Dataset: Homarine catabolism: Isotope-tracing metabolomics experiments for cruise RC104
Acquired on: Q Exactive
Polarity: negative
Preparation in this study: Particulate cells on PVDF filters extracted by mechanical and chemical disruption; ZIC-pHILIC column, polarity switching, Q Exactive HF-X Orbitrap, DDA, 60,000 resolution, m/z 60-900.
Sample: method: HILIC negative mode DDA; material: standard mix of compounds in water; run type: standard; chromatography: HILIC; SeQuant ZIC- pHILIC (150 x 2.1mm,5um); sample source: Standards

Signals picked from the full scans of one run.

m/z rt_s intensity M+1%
199.937 1377 1.6e4 -
147.019 1377 1.4e4 -
249.966 1378 1.6e4 -
319.886 1378 1.5e4 -
187.930 1378 1.3e4 -
93.000 1380 1.7e4 -
160.953 1380 1.5e4 -
61.005 1380 1.5e4 -
156.939 1380 1.3e4 -
102.987 1381 2.9e4 -
152.983 1382 5.6e4 -
153.041 1382 1.5e4 -
264.412 1384 2.2e4 -
186.067 1385 2.5e4 -
230.068 1385 2.1e4 -
211.062 1385 2.1e4 -
176.065 1385 1.7e4 -
174.041 1385 1.7e4 -
240.089 1385 1.3e4 -
76.997 1386 3.3e4 -
142.962 1386 3.2e4 -
193.973 1386 3.2e4 -
173.977 1386 2.6e4 -
61.043 1386 2.2e4 -
241.923 1386 2.2e4 -
168.960 1386 2.1e4 -
220.916 1386 1.5e4 -
192.976 1386 1.5e4 -
119.043 1386 1.3e4 -
116.019 1388 3.8e4 -
250.922 1388 2.8e4 -
158.955 1388 1.5e4 -
166.952 1389 2.3e4 -
61.007 1389 1.6e4 -
134.985 1390 2.9e4 -
347.882 1390 1.4e4 -
192.041 1391 2.2e4 -
61.025 1391 2.0e4 -
274.945 1391 1.7e4 -
137.071 1391 1.6e4 -
